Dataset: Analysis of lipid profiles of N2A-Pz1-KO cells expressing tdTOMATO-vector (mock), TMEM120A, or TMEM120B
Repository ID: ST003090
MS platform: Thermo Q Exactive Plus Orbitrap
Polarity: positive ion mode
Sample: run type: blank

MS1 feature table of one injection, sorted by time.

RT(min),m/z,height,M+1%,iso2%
12.91,380.2540,1.5e4,-,-
12.92,438.3935,4.1e4,-,-
12.92,305.2511,1.8e4,-,-
12.93,760.2000,4.1e4,-,-
12.93,413.4176,3.0e4,-,-
12.93,1027.3198,2.7e4,59,-
12.93,422.2890,1.5e4,-,-
12.93,500.4668,5.7e4,31,-
12.93,450.3636,3.8e4,-,-
12.93,762.1972,2.0e4,-,-
12.93,633.5306,1.6e4,-,-
12.93,496.4719,1.6e4,-,-
12.94,1069.3664,2.1e4,-,-
12.94,389.2147,1.9e4,-,-
12.94,315.2525,1.8e4,-,-
12.94,445.4441,1.8e4,-,-
12.94,377.3772,1.6e4,-,-
12.94,373.2730,1.5e4,-,-
12.94,338.2897,1.4e4,-,-
12.95,425.3983,2.3e4,-,-
12.95,668.6180,2.2e4,-,-
12.96,858.5245,3.2e4,-,-
12.96,532.4108,3.1e4,-,-
12.96,484.4355,3.0e4,-,-
12.96,516.4891,2.4e4,-,-
12.96,394.2430,1.6e4,-,-
12.96,322.2583,1.5e4,-,-
12.96,414.3574,1.4e4,-,-
12.97,460.4353,3.4e4,-,-
12.97,558.4720,2.1e4,-,-
12.97,1070.3647,1.8e4,-,-
12.97,502.4823,1.5e4,-,-
12.98,430.4614,5.3e4,34,-
12.98,436.4201,3.7e4,-,-
12.98,638.6073,3.0e4,-,-
12.98,384.3254,3.0e4,-,-
12.98,316.2477,1.9e4,-,-
12.98,618.9797,1.7e4,-,-
12.98,374.3623,1.6e4,-,-
12.98,517.4288,1.5e4,-,-
12.99,444.4405,5.6e4,-,-
12.99,400.3780,3.1e4,-,-
12.99,667.5094,3.0e4,-,-
12.99,324.2739,1.4e4,-,-
13.00,671.4604,2.8e4,-,-
13.00,670.4667,2.6e4,-,-
13.00,810.5245,2.1e4,-,-
13.00,709.5369,2.0e4,-,-
13.00,740.5451,2.0e4,-,-
13.00,310.2219,1.9e4,-,-
13.00,440.4096,1.8e4,-,-
13.00,487.4464,1.7e4,-,-
13.00,396.3912,1.6e4,-,-
13.00,618.5118,3.9e4,-,-
13.00,553.3891,3.3e4,-,-
13.00,428.4456,2.3e4,-,-
13.00,368.3599,2.1e4,-,-
13.00,450.2550,1.6e4,-,-
13.00,370.3310,1.6e4,-,-
13.00,385.4147,1.4e4,-,-
13.01,632.5273,4.1e4,-,-
13.01,449.3957,3.1e4,-,-
13.01,551.5027,3.1e4,-,-
13.01,498.4876,2.2e4,-,-
13.01,458.4562,1.9e4,-,-
13.01,365.3407,1.5e4,-,-
13.02,364.3415,1.8e4,-,-
13.03,395.3879,5.7e4,-,-
13.03,527.4860,3.1e4,-,-
13.03,410.4068,2.7e4,-,-
13.03,433.4012,2.5e4,-,-
13.03,338.1074,1.5e4,-,-
13.03,508.5083,1.4e4,-,-
13.04,369.3358,3.9e4,-,-
13.04,697.4770,3.4e4,46,-
13.04,497.5116,2.1e4,-,-
13.04,517.2114,1.7e4,-,-
13.04,584.4726,1.6e4,-,-
13.04,326.2322,1.4e4,-,-
13.05,865.2663,4.6e4,70,-
13.05,860.5405,2.6e4,69,-
13.05,431.3849,1.9e4,-,-
13.05,393.4084,1.8e4,-,-
13.05,511.5274,1.7e4,-,-
13.05,619.5150,1.5e4,-,-
13.05,337.3289,1.4e4,-,-
13.06,470.4198,5.3e4,37,-
13.06,337.3460,4.5e4,-,-
13.06,307.1900,3.8e4,-,-
13.06,577.5184,2.5e4,-,-
13.06,323.3303,2.2e4,-,-
13.06,417.3356,2.0e4,-,-
13.06,427.3691,1.8e4,-,-
13.06,859.5278,1.8e4,-,-
13.06,304.2841,1.7e4,-,-
13.06,488.4667,1.6e4,-,-
13.07,456.4405,2.7e4,-,-
13.07,485.3021,1.8e4,-,-
13.07,748.5478,1.5e4,-,-
13.08,496.5083,4.7e4,-,-
13.08,384.3547,2.4e4,-,-
13.08,719.4590,1.6e4,-,-
13.08,456.4041,1.5e4,-,-
13.08,305.2511,1.5e4,-,-
13.09,874.6521,2.0e4,-,-
13.09,433.3647,1.6e4,-,-
13.10,839.5619,5.0e4,32,-
13.10,442.4250,2.7e4,-,-
13.10,465.3915,2.2e4,-,-
13.10,435.0404,1.5e4,-,-
13.10,309.2031,1.4e4,-,-
13.10,422.3833,1.4e4,-,-
13.11,379.3177,2.8e4,-,-
13.11,570.4637,2.2e4,-,-
13.11,675.4951,2.1e4,-,-
13.11,427.4333,2.1e4,-,-
13.11,867.2639,2.0e4,-,-
13.11,324.2376,1.9e4,-,-
13.11,725.5557,1.5e4,-,-
13.11,397.4147,1.5e4,-,-
13.12,906.6056,2.3e4,-,-
13.12,354.3725,2.2e4,-,-
13.12,564.4284,1.7e4,-,-
13.12,638.4982,1.5e4,-,-
13.12,392.2272,1.5e4,-,-
13.13,498.4511,2.8e4,-,-
13.13,614.4829,1.6e4,-,-
13.13,394.2429,1.6e4,-,-
13.13,381.2167,1.4e4,-,-
13.13,417.2460,1.4e4,-,-
13.13,340.2477,1.4e4,-,-
13.13,442.3157,2.3e4,-,-
13.13,301.1769,2.0e4,-,-
13.13,405.3333,1.8e4,-,-
13.13,310.2220,1.8e4,-,-
13.13,302.1958,1.6e4,-,-
13.14,562.4824,3.1e4,-,-
13.14,882.6058,2.5e4,-,-
13.14,956.4768,1.9e4,-,-
13.14,358.3100,1.6e4,-,-
13.14,477.3909,1.4e4,-,-
13.14,436.2396,1.4e4,-,-
13.15,498.2433,3.9e4,-,-
13.15,567.9144,2.0e4,-,-
13.15,314.3411,1.5e4,-,-
13.16,723.4925,2.2e4,-,-
13.16,566.2117,2.0e4,-,-
13.16,887.5613,1.8e4,-,-
13.16,373.2731,1.5e4,-,-
13.17,495.2687,2.3e4,-,-
13.17,396.3315,1.9e4,-,-
13.17,728.5190,1.6e4,-,-
13.18,803.5420,2.5e4,-,-
13.18,1142.3848,2.3e4,-,-
13.18,1101.3383,1.9e4,82,-
13.18,869.3714,1.9e4,-,-
13.18,357.3146,1.6e4,-,-
13.18,385.3305,1.6e4,-,-
13.18,355.2837,1.6e4,-,-
13.18,307.2474,1.6e4,-,-
13.18,392.9931,1.5e4,-,-
13.19,814.5598,4.1e4,-,-
13.19,837.6187,3.5e4,53,-
13.19,595.9457,2.5e4,-,-
13.19,590.9479,1.5e4,-,-
13.19,708.5440,1.4e4,-,-
13.19,719.5407,3.5e4,-,-
13.20,1077.3031,4.2e4,46,-
13.20,1143.3852,2.4e4,83,-
13.21,331.2992,1.8e4,-,-
13.21,441.2828,1.7e4,-,-
13.22,834.5224,5.2e4,-,-
13.22,815.5622,2.2e4,-,-
13.22,970.4925,1.7e4,-,-
13.23,402.3726,2.0e4,-,-
13.23,463.4118,1.9e4,-,-
13.23,603.5342,1.5e4,-,-
13.23,338.1076,1.5e4,-,-
13.23,356.3154,1.4e4,-,-
13.24,393.4084,1.7e4,-,-
13.24,365.1049,1.6e4,-,-
13.24,400.3496,1.6e4,-,-
13.24,452.3212,1.5e4,-,-
13.25,834.2191,2.8e4,79,-
13.25,522.5241,2.6e4,-,-
13.25,684.3956,1.4e4,-,-
13.26,840.5746,5.0e4,51,-
13.26,835.5257,2.4e4,-,-
13.26,851.6345,1.9e4,-,-
13.26,397.3672,1.9e4,-,-
13.26,625.5506,1.4e4,-,-
13.26,447.3803,1.4e4,-,-
13.27,439.3186,1.6e4,-,-
13.27,521.1634,1.5e4,-,-
13.27,628.4988,1.4e4,-,-
13.28,351.3616,4.9e4,-,-
13.28,339.3254,1.6e4,-,-
13.28,422.2893,1.6e4,-,-
13.29,743.5407,3.3e4,-,-
13.29,537.5238,2.0e4,-,-
